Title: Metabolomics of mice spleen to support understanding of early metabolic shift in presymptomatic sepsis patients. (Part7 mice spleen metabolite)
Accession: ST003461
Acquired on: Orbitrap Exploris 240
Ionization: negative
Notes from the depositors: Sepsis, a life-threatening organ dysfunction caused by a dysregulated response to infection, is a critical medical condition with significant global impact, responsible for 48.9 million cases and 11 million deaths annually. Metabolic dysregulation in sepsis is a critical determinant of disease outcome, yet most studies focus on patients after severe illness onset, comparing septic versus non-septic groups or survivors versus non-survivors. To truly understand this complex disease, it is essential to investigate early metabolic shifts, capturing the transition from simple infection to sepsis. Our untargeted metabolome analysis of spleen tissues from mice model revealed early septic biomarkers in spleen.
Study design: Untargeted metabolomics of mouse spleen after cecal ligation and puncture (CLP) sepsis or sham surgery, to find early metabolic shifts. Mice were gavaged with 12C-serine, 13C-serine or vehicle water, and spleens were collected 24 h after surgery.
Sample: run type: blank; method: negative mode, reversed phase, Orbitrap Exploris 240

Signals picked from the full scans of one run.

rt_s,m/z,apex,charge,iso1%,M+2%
607,293.179,3.3e4,-,-,-
607,611.718,2.9e4,-,-,-
607,561.866,2.3e4,-,-,-
608,147.942,4.7e4,-,-,-
608,89.941,4.0e4,-,-,-
608,324.846,2.6e4,-,-,-
609,464.164,4.6e4,-,-,-
609,206.855,4.4e4,-,-,-
609,309.857,3.7e4,-,-,-
609,579.815,2.5e4,-,-,-
609,754.740,5.7e4,-,-,-
609,266.896,3.4e4,-,-,-
609,221.842,3.1e4,-,-,-
609,102.957,2.2e4,-,-,-
610,426.829,5.6e4,-,-,-
610,212.921,5.4e4,-,-,-
610,209.919,3.9e4,-,-,-
610,690.750,3.8e4,-,-,-
610,292.883,3.8e4,-,-,-
610,146.884,3.3e4,-,-,-
610,454.135,2.7e4,-,-,-
610,488.808,2.5e4,-,-,-
611,225.799,4.7e4,-,-,-
611,285.853,4.5e4,-,-,-
611,397.139,3.7e4,-,-,-
611,222.841,3.7e4,-,-,-
611,271.874,3.4e4,-,-,-
611,527.808,3.2e4,-,-,-
611,793.689,3.2e4,-,-,-
611,330.827,2.7e4,-,-,-
611,166.994,2.7e4,-,-,-
611,305.910,2.6e4,-,-,-
612,573.789,4.0e4,-,-,-
612,191.946,3.6e4,-,-,-
612,582.881,3.3e4,-,-,-
612,199.851,3.2e4,-,-,-
612,141.868,3.2e4,-,-,-
612,369.877,2.5e4,-,-,-
613,343.893,3.6e4,-,-,-
613,327.906,3.5e4,-,-,-
613,372.900,2.5e4,-,-,-
613,333.865,2.2e4,-,-,-
613,210.867,5.1e4,-,-,-
613,262.858,3.0e4,-,-,-
613,482.811,2.6e4,-,-,-
613,692.742,2.5e4,-,-,-
613,214.880,2.3e4,-,-,-
614,657.717,2.9e4,-,-,-
614,187.097,2.9e4,-,-,-
614,209.929,2.4e4,-,-,-
614,602.765,2.3e4,-,-,-
615,525.772,2.9e4,-,-,-
615,557.871,2.3e4,-,-,-
615,483.791,3.9e4,-,-,-
615,176.875,2.8e4,-,-,-
615,350.858,2.7e4,-,-,-
615,204.897,2.6e4,-,-,-
615,251.852,2.6e4,-,-,-
616,259.872,4.6e4,-,-,-
616,157.863,4.1e4,-,-,-
616,318.798,3.9e4,-,-,-
616,235.827,3.8e4,-,-,-
616,181.908,3.7e4,-,-,-
616,201.867,3.5e4,-,-,-
616,86.947,3.3e4,-,-,-
616,766.693,3.1e4,-,-,-
616,290.890,3.1e4,-,-,-
616,186.853,3.0e4,-,-,-
616,244.884,2.9e4,-,-,-
617,518.831,4.6e4,-,-,-
617,171.947,4.3e4,-,-,-
617,444.182,4.1e4,-,-,-
617,299.259,3.6e4,-,-,-
617,155.897,3.6e4,-,-,-
617,263.866,3.5e4,-,-,-
617,434.153,3.4e4,-,-,-
617,426.103,3.2e4,-,-,-
617,621.765,2.8e4,-,-,-
617,314.848,2.5e4,-,-,-
618,579.813,3.5e4,-,-,-
619,266.896,3.5e4,-,-,-
619,319.889,3.3e4,-,-,-
619,530.791,3.1e4,-,-,-
619,123.911,3.1e4,-,-,-
619,538.801,2.7e4,-,-,-
619,136.892,2.4e4,-,-,-
619,417.849,3.9e4,-,-,-
619,394.818,3.2e4,-,-,-
619,556.720,3.2e4,-,-,-
619,385.163,3.1e4,-,-,-
619,591.762,2.6e4,-,-,-
620,619.767,5.4e4,-,-,-
620,450.842,3.0e4,-,-,-
621,624.707,4.3e4,-,-,-
621,184.890,4.3e4,-,-,-
621,162.933,3.9e4,-,-,-
621,100.953,3.7e4,-,-,-
621,166.994,3.1e4,-,-,-
621,75.009,2.4e4,-,-,-
621,279.866,2.3e4,-,-,-
